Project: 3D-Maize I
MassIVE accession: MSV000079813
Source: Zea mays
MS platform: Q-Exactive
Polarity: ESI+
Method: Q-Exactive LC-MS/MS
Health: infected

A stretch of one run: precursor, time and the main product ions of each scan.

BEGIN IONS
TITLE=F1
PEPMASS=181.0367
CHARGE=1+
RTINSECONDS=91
80.0144 4
90.9488 2
93.0712 3
95.0143 6
95.0503 1
105.0346 1
111.9698 3
113.9640 32
120.0810 13
121.0661 1
121.0849 2
123.0446 2
131.9743 17
136.0412 3
136.0774 3
137.0490 4
137.0607 1
141.9593 5
152.1071 20
153.1125 3
159.9693 7
163.0410 4
164.0367 6
165.0424 6
166.0135 73
166.0512 1
167.0193 7
181.0369 100
END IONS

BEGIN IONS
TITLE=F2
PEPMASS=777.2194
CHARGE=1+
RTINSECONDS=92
85.0289 2
95.0495 3
110.0604 5
122.0604 3
123.0443 5
137.0471 6
138.0553 4
153.0421 1
153.0546 6
164.0341 2
166.0499 83
167.0533 9
168.0663 2
178.0499 8
179.0571 2
181.0370 12
194.0448 100
195.0483 10
196.0605 61
197.0638 5
208.0605 3
212.0553 37
213.0583 4
224.0553 99
225.0593 13
242.0658 24
243.0694 3
447.3479 2
END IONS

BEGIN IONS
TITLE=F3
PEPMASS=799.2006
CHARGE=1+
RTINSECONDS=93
166.0522 2
169.0486 2
185.0421 74
186.0460 5
190.0490 2
191.0554 13
203.0527 15
209.9887 3
218.0457 3
231.0258 2
231.0474 42
232.0546 3
239.9982 1
246.0417 2
266.9868 2
296.0669 3
396.0905 17
397.1004 3
409.1064 2
426.0213 3
426.1005 100
427.0456 1
427.1042 20
428.1127 2
495.0837 4
END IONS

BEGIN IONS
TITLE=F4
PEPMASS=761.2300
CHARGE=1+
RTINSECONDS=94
150.0550 10
166.0499 6
178.0499 100
179.0533 11
180.0661 3
181.0393 2
194.0448 9
196.0605 38
197.0638 3
208.0605 30
209.0640 4
212.0557 3
224.0352 1
224.0553 20
225.0624 2
226.0713 6
242.0654 5
END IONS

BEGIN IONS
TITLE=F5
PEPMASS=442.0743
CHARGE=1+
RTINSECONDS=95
95.0120 6
160.1819 5
161.0235 9
185.0422 100
196.0448 6
206.0275 9
206.0457 33
208.0631 12
279.0886 27
294.0317 12
295.0354 9
296.0648 8
312.0424 6
396.0656 7
405.0437 7
END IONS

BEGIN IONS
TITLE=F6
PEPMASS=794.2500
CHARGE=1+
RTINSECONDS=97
85.0290 2
97.0288 1
123.0436 1
127.0391 1
137.0472 3
145.0495 1
153.0545 5
164.0340 1
166.0499 16
167.0533 2
168.0661 2
181.0370 10
185.0407 1
194.0448 19
195.0483 2
196.0604 61
197.0639 6
208.0605 2
212.0554 12
213.0588 1
224.0553 100
225.0590 13
242.0657 54
243.0692 6
392.0580 3
426.1024 3
447.3464 2
END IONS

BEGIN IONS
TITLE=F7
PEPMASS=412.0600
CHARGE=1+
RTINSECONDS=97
85.0294 5
90.9952 5
176.0344 33
185.0420 100
201.1246 5
214.1615 12
248.0551 9
249.0576 9
251.0918 10
301.1458 7
END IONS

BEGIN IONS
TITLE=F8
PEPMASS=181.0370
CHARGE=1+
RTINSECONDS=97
80.0146 3
93.0714 2
95.0142 5
95.0506 2
105.0352 2
107.0869 1
111.9697 1
113.9640 15
123.0452 1
123.0823 2
125.0611 2
131.9743 9
135.0824 1
136.0411 6
136.0764 1
137.0488 4
141.9607 3
152.0620 2
152.1071 19
153.1124 3
159.9692 5
163.0389 4
164.0340 9
165.0423 4
166.0135 72
166.0520 3
167.0196 6
181.0370 100
END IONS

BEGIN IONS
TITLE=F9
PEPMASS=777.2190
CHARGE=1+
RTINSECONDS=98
85.0290 2
95.0496 3
110.0604 5
122.0603 3
123.0442 5
125.0598 2
137.0472 6
138.0553 4
153.0545 6
164.0338 2
166.0499 89
167.0535 8
168.0660 2
178.0498 6
179.0573 2
181.0369 12
194.0448 98
195.0485 11
196.0605 63
197.0638 6
208.0603 2
212.0553 36
213.0587 4
224.0553 100
225.0591 13
242.0657 22
243.0692 3
447.3462 2
END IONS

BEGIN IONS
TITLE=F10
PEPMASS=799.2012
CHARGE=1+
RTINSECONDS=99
96.0185 1
97.0265 1
127.0370 1
166.0501 2
169.0470 2
185.0421 77
186.0455 6
190.0472 1
191.0554 13
192.0592 1
203.0526 17
209.9845 3
218.0421 4
231.0475 43
232.0510 4
239.9955 1
246.0371 3
266.9834 2
296.0615 2
396.0904 16
397.0976 3
409.0983 3
426.1007 100
427.1038 20
428.1071 2
477.0720 1
494.0262 1
495.0844 2
END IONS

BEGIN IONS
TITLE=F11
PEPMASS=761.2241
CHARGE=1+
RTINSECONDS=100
150.0550 11
153.0566 1
166.0500 8
178.0499 100
179.0534 10
180.0667 4
181.0370 2
194.0448 8
195.0508 1
196.0355 1
196.0604 38
197.0638 4
208.0604 36
209.0640 4
212.0551 4
224.0553 21
225.0591 3
226.0711 6
242.0657 5
END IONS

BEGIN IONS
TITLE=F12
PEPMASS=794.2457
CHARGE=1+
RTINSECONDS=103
85.0290 2
123.0444 1
137.0472 3
138.0555 1
153.0545 5
164.0343 2
165.0426 1
166.0499 17
167.0527 1
168.0658 1
181.0370 10
194.0448 19
195.0488 2
196.0605 58
197.0639 6
212.0553 11
213.0590 1
224.0553 100
225.0590 13
242.0658 49
243.0691 6
447.3448 1
END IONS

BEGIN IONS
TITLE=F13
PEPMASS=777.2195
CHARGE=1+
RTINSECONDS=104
85.0290 2
95.0496 3
110.0604 4
122.0603 3
123.0443 5
125.0599 1
137.0472 5
138.0552 4
153.0544 6
164.0343 2
166.0499 86
167.0534 8
168.0657 1
178.0499 4
179.0578 2
181.0369 13
194.0449 95
195.0484 10
196.0605 59
197.0639 6
208.0608 2
212.0553 36
213.0587 4
224.0553 100
225.0590 12
242.0658 24
243.0694 3
447.3475 2
END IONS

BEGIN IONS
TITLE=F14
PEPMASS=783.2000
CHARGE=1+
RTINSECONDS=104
85.0298 4
166.0499 7
167.0552 1
169.0484 1
176.0345 1
185.0449 34
186.0490 1
191.0559 6
194.0476 2
196.0628 2
202.0506 1
203.0529 9
218.0461 10
224.0590 2
231.0514 12
234.1272 4
248.0530 12
258.0328 2
294.0318 2
312.0422 2
380.0953 100
381.1075 19
396.0954 1
410.1061 63
411.1234 13
412.0720 5
426.1006 39
427.1053 10
END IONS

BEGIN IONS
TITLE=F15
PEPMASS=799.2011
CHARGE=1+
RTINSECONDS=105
95.0105 1
97.0266 2
113.0210 1
125.0209 1
166.0506 2
169.0472 3
185.0421 72
186.0456 5
190.0468 2
191.0553 14
192.0597 1
203.0525 16
209.9853 2
218.0427 3
231.0475 42
232.0508 4
246.0371 2
264.0487 2
266.9821 2
291.9903 1
296.0622 2
396.0905 15
397.0947 3
409.0982 3
426.1005 100
427.1041 22
428.1060 3
495.0857 2
END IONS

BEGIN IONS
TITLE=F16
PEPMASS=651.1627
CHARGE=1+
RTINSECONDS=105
113.0225 1
125.0217 1
169.0482 2
185.0420 69
186.0477 2
191.0553 15
196.0615 1
203.0525 16
204.0575 1
218.0454 2
219.0523 1
224.0588 5
231.0475 37
232.0526 2
246.0397 1
248.0550 2
281.6968 1
409.1038 2
426.1005 100
427.1046 21
428.1142 3
459.9743 1
602.6306 1
END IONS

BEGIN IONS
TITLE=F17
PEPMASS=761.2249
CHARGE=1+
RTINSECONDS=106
85.0289 1
137.0469 1
150.0550 9
153.0548 1
166.0499 11
178.0499 100
179.0534 11
180.0660 4
181.0368 2
193.0366 1
194.0447 12
195.0478 2
196.0604 40
197.0638 4
208.0604 43
209.0636 5
212.0553 5
224.0553 23
225.0595 3
226.0709 8
227.0745 1
242.0657 6
END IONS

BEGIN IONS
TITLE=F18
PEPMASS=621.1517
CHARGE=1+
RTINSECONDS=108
81.8997 2
169.0488 2
176.8661 2
185.0422 100
186.0477 5
194.0473 2
196.0622 2
203.0559 16
216.0285 3
224.0578 4
231.0476 57
232.0547 6
246.2322 1
248.0528 14
274.1297 2
286.8299 2
379.0930 6
396.0899 65
397.0937 16
448.5123 2
END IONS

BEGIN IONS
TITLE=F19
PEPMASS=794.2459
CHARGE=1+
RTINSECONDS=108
85.0291 3
123.0441 1
137.0473 3
153.0544 4
164.0342 2
166.0499 16
167.0534 1
168.0655 1
181.0369 10
194.0448 19
195.0487 2
196.0605 60
197.0638 5
208.0608 1
212.0553 11
213.0584 1
224.0553 100
225.0590 14
242.0658 55
243.0691 6
447.3461 2
END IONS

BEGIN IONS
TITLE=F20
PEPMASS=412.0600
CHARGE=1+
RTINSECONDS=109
85.0296 5
119.8580 4
147.0456 18
176.0345 39
185.0422 100
186.0473 10
211.9248 4
214.1594 38
232.1727 19
249.0589 8
250.1812 5
251.0919 17
270.0355 5
325.2323 5
395.8447 5
END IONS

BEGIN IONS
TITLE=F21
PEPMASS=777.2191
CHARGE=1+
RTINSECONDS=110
85.0290 2
95.0496 2
110.0603 4
122.0603 2
123.0442 4
137.0472 4
138.0552 4
153.0544 5
164.0346 2
166.0499 76
167.0533 7
168.0656 1
178.0500 3
179.0574 2
181.0369 10
194.0448 89
195.0483 9
196.0605 55
197.0638 6
208.0607 2
209.0315 1
212.0553 35
213.0587 3
224.0553 100
225.0589 13
242.0657 24
243.0691 3
447.3463 1
END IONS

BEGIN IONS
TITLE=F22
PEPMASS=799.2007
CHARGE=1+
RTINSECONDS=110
97.0262 1
125.0208 1
166.0501 2
169.0472 3
185.0421 65
186.0456 4
190.0479 2
191.0552 11
192.0593 1
203.0525 14
209.9852 2
217.0347 1
218.0427 3
231.0475 39
232.0512 4
239.9947 1
246.0369 2
264.0475 2
266.9826 1
291.9902 1
296.0620 2
396.0901 19
397.0939 3
409.0995 2
426.1005 100
427.1039 20
428.1069 3
495.0848 2
END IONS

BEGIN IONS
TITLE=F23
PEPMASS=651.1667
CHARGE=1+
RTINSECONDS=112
95.0123 1
169.0491 3
185.0421 79
186.0486 7
191.0553 18
192.0610 1
194.0471 1
196.0625 1
202.0500 1
203.0526 20
217.0366 1
218.0457 4
224.0585 4
231.0474 41
232.0541 3
246.0405 2
248.0572 5
409.1062 4
426.1004 100
427.1039 23
428.1102 2
468.8606 1
END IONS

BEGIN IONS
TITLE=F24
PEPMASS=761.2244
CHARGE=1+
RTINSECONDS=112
137.0468 2
150.0550 10
153.0544 1
166.0499 10
178.0499 100
179.0534 10
180.0659 4
181.0369 3
193.0368 2
194.0448 12
195.0484 1
196.0604 39
197.0637 5
208.0604 46
209.0638 6
212.0553 5
224.0553 19
225.0592 3
226.0710 9
242.0659 5
END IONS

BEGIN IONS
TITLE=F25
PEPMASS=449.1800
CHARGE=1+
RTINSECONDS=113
110.0615 4
111.0452 2
123.0450 2
136.0409 3
137.0490 4
138.0551 14
149.0618 4
153.0547 6
155.0702 16
166.0499 30
173.0827 4
177.0572 4
179.0594 2
181.0395 10
181.0882 3
193.0882 2
196.0604 56
197.0641 8
209.0808 10
217.1096 5
224.0347 5
224.0553 100
225.0627 18
242.0660 19
243.0736 2
287.0602 6
391.1990 2
433.2073 15
END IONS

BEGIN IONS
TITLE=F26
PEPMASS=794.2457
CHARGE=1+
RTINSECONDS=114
85.0289 3
97.0289 1
123.0441 1
137.0473 3
138.0552 1
145.0495 1
153.0545 6
164.0339 2
166.0499 18
167.0533 1
168.0653 2
179.0574 1
181.0369 10
182.0402 1
194.0448 19
195.0487 2
196.0605 61
197.0639 6
208.0601 2
212.0553 11
213.0599 1
224.0553 100
225.0590 13
242.0658 50
243.0691 6
447.3481 1
END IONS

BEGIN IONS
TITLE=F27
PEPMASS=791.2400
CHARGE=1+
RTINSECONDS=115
137.0488 2
153.0566 1
154.0519 1
166.0499 2
178.0499 6
179.0571 1
180.0656 10
181.0369 3
193.0370 2
194.0468 1
196.0604 15
197.0639 1
208.0604 100
209.0639 13
210.0686 1
224.0347 1
224.0553 26
225.0625 3
226.0710 18
227.0772 2
242.0697 7
END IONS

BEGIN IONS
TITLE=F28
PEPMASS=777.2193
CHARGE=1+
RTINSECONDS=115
85.0289 2
95.0496 3
110.0603 4
122.0603 2
123.0442 4
125.0598 1
137.0471 5
138.0552 4
153.0544 5
164.0341 2
166.0499 87
167.0533 7
168.0663 1
178.0498 4
179.0573 2
181.0369 12
194.0448 100
195.0484 11
196.0605 63
197.0637 6
208.0604 2
212.0553 41
213.0587 4
224.0553 100
225.0590 12
242.0657 24
243.0691 3
447.3470 2
END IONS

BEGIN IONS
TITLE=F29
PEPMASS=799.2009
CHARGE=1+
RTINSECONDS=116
97.0263 1
113.0206 1
141.0523 1
157.0468 1
166.0500 2
169.0473 3
185.0420 73
186.0455 6
190.0474 2
191.0552 13
192.0587 1
202.0470 1
203.0526 15
204.0560 1
209.9848 2
218.0424 3
231.0474 48
232.0507 4
246.0373 3
266.9820 2
296.0607 2
396.0899 14
397.0940 2
409.0977 3
426.1004 100
427.1039 21
428.1072 3
495.0823 2
END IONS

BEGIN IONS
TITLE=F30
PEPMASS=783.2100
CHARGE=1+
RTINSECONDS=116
166.0514 2
169.0495 1
185.0421 35
186.0482 3
191.0578 5
194.0464 1
196.0639 2
203.0527 9
218.0457 8
224.0579 2
231.0475 16
248.0524 12
249.0600 1
380.0263 3
380.0950 100
381.0545 1
381.0984 20
382.1064 2
396.0936 2
409.1115 1
410.1056 75
411.1249 18
412.0748 3
426.1005 39
427.1039 13
END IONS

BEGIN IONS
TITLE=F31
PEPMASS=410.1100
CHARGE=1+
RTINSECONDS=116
85.0297 2
97.0294 1
176.0341 2
185.0421 19
196.0629 1
203.0557 2
230.0451 1
231.0488 1
248.0296 2
248.0528 33
249.0559 5
249.1140 1
250.1103 1
266.0663 1
395.0899 1
410.1056 100
END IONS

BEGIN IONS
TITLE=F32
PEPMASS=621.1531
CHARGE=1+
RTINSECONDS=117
160.0386 2
161.0463 2
166.0526 1
169.0494 1
185.0421 100
186.0488 7
188.0345 2
194.0468 1
196.0623 2
203.0527 20
216.0301 6
224.0591 4
231.0260 3
231.0475 67
232.0511 7
233.0538 1
248.0529 26
249.0597 3
379.0953 4
380.0984 1
396.0902 88
397.0937 18
398.0992 1
441.0777 1
END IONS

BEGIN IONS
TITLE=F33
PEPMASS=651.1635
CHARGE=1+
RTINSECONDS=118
96.0194 1
169.0499 3
185.0421 71
186.0458 6
190.0499 2
191.0553 16
196.0625 1
203.0527 16
217.0363 1
218.0457 4
224.0583 4
231.0257 2
231.0474 40
232.0540 3
246.0414 3
248.0529 4
409.1064 3
426.0204 3
426.1004 100
427.1041 21
428.1132 3
END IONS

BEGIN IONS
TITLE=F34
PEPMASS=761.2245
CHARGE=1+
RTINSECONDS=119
137.0472 1
150.0550 10
153.0546 1
166.0499 12
167.0538 1
178.0499 100
179.0533 11
180.0660 6
181.0368 2
193.0370 2
194.0448 13
195.0486 2
196.0605 39
197.0638 5
208.0604 59
209.0638 7
212.0553 5
224.0553 20
225.0592 3
226.0710 11
227.0741 1
242.0658 4
END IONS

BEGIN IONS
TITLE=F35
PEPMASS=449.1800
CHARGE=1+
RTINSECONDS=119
110.0614 2
123.0453 2
125.0614 2
137.0472 5
138.0551 8
149.0614 3
151.0764 2
153.0567 5
153.0922 1
155.0702 9
166.0499 14
173.0832 2
177.0569 2
179.0597 2
181.0369 12
181.0874 1
194.0471 2
196.0605 48
197.0639 6
208.0603 3
209.0808 10
217.1104 2
224.0553 100
225.0589 15
242.0659 18
243.0701 3
287.0599 3
433.2066 8
END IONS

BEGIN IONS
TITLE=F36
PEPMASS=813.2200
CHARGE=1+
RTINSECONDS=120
166.0520 1
185.0421 14
191.0580 1
196.0634 1
203.0529 3
224.0591 1
230.0458 1
231.0510 4
248.0528 16
249.0564 2
410.0310 3
410.0539 4
410.1057 100
411.1093 19
412.1149 2
426.1003 11
427.1035 3
442.0748 4
495.3044 1
END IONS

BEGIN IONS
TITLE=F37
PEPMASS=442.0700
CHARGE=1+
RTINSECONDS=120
79.9997 3
137.0614 6
185.0421 100
206.0453 33
248.0563 5
264.2624 4
268.0165 4
294.0310 6
425.0787 4
442.0755 51
END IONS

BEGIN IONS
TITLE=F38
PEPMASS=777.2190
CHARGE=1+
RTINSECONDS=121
85.0289 2
95.0495 3
110.0603 5
122.0602 2
123.0441 5
125.0600 1
137.0471 5
138.0550 4
152.0710 1
153.0543 5
164.0342 2
166.0498 91
167.0533 9
168.0661 2
178.0499 4
179.0577 2
181.0368 13
194.0447 100
195.0482 11
196.0604 66
197.0637 7
208.0602 3
212.0552 36
213.0586 4
224.0552 99
225.0590 13
242.0656 22
243.0686 2
END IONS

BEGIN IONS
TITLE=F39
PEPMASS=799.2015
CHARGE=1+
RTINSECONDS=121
95.0106 1
97.0263 1
113.0211 1
128.0442 1
141.0521 1
157.0472 2
166.0496 1
169.0471 3
185.0420 78
186.0455 6
190.0476 2
191.0552 13
192.0592 1
202.0473 1
203.0526 17
204.0563 1
217.0339 2
218.0417 3
231.0474 48
232.0508 4
246.0372 3
396.0900 15
397.0943 3
409.0974 4
410.1029 1
426.1004 100
427.1039 20
428.1054 3
END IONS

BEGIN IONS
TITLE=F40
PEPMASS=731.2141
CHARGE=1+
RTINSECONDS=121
150.0550 11
166.0499 16
167.0535 2
178.0499 100
179.0533 11
194.0448 19
195.0482 2
196.0605 27
197.0637 3
212.0553 7
END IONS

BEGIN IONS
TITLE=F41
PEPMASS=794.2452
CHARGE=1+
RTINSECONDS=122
85.0290 2
123.0443 1
125.0596 1
137.0471 4
153.0545 4
164.0341 2
166.0499 16
167.0534 1
168.0656 2
179.0571 1
181.0369 11
182.0403 1
194.0448 19
195.0485 2
196.0604 61
197.0639 6
208.0607 2
209.0636 1
212.0552 11
213.0588 1
224.0553 100
225.0590 14
226.0613 1
242.0657 53
243.0690 6
447.3468 2
END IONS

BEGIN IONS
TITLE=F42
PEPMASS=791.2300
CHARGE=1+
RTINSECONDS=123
137.0473 2
153.0545 1
154.0520 3
166.0499 1
178.0498 6
180.0655 9
181.0368 4
193.0367 3
194.0444 2
196.0604 15
197.0643 2
208.0604 100
209.0637 11
224.0347 1
224.0552 27
225.0592 3
226.0709 19
227.0742 2
242.0656 7
END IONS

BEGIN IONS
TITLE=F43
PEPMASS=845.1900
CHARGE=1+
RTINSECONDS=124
131.0152 1
185.0421 37
186.0475 2
206.0424 13
207.0309 1
207.0488 2
224.0581 1
259.0462 6
404.3586 1
442.0745 100
443.0885 24
444.0773 9
470.2099 1
END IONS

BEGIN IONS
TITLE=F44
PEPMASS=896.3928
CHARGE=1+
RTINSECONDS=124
84.0821 2
98.0969 5
100.0773 3
112.1124 2
119.0497 3
120.0587 2
129.1389 2
155.1179 9
169.1358 1
196.0638 2
212.1790 2
214.1910 4
224.0588 1
229.2023 6
251.0702 6
265.0861 13
266.0895 2
322.1498 3
419.2060 2
450.2379 3
464.2545 5
465.2673 2
476.2572 2
493.2808 100
494.2842 36
495.2872 4
END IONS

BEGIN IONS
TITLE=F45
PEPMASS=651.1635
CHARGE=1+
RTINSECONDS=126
141.0535 1
169.0488 2
172.0985 1
185.0421 72
186.0482 6
191.0552 15
192.0604 1
196.0640 4
203.0524 16
218.0455 5
224.0587 8
231.0475 44
232.0547 4
242.0684 2
246.0414 4
409.1046 3
426.0178 3
426.1003 100
427.1036 23
428.1143 3
END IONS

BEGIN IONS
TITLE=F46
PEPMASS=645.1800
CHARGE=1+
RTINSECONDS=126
125.0608 1
137.0475 6
152.0728 2
153.0437 1
153.0546 7
164.0361 2
166.0521 1
179.0602 2
181.0369 13
182.0428 1
196.0358 2
196.0605 62
197.0637 7
224.0553 100
225.0592 12
242.0657 18
243.0695 2
END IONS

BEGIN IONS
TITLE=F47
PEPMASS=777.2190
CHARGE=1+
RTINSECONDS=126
85.0290 2
95.0497 3
110.0604 4
122.0604 2
123.0442 4
136.0398 1
137.0471 5
138.0551 4
153.0544 6
164.0342 1
165.0417 1
166.0499 90
167.0533 8
168.0665 2
179.0575 2
181.0369 13
194.0448 100
195.0483 10
196.0605 60
197.0639 6
212.0553 37
213.0590 4
224.0553 96
225.0590 13
226.0611 1
242.0657 23
243.0690 2
447.3492 1
END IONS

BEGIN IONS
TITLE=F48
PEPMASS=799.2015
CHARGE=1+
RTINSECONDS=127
169.0494 4
185.0421 74
186.0487 5
190.0495 1
191.0551 15
203.0526 16
218.0450 3
224.0588 3
231.0474 44
232.0550 3
246.0418 3
296.0660 3
396.0899 15
397.1003 3
409.0996 4
426.0196 3
426.1004 100
427.1039 22
428.1131 1
493.2891 1
495.0903 3
END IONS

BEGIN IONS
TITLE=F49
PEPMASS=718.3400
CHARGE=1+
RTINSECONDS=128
84.0814 2
98.0969 4
100.0761 3
112.1123 2
119.0508 3
120.0573 2
129.1387 2
155.1179 9
156.1218 1
169.1337 1
212.1756 2
214.1915 3
229.2021 6
251.0698 6
265.0857 17
266.0890 3
322.1438 3
419.1960 1
450.2386 3
451.2406 1
464.2542 5
465.2560 2
476.2549 3
477.2575 1
493.2125 4
493.2808 100
494.2839 38
495.2853 4
END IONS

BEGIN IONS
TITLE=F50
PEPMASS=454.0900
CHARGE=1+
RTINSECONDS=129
84.9608 4
85.0300 2
95.0116 3
141.0535 2
147.0450 5
166.0521 11
169.0344 4
169.0470 29
170.0525 2
185.0448 7
190.0495 2
191.0553 30
213.0370 100
214.0406 11
218.0451 3
231.0479 27
232.0525 2
246.0376 12
258.0302 2
259.0421 28
260.0479 2
280.0181 2
293.1402 3
298.0253 3
425.0805 2
432.0030 2
437.0974 6
454.0959 22
END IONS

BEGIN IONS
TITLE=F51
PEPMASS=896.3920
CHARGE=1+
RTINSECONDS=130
84.0819 1
98.0978 4
100.0770 3
119.0499 2
129.1396 2
155.1200 11
212.1782 1
214.1931 2
229.2054 6
230.2073 1
240.0219 1
251.0743 4
258.0320 2
265.0903 17
266.0923 2
322.1481 4
365.1890 1
450.2454 5
464.2573 6
465.2660 1
476.2623 2
493.2807 100
494.2186 2
494.2836 42
495.2933 3
END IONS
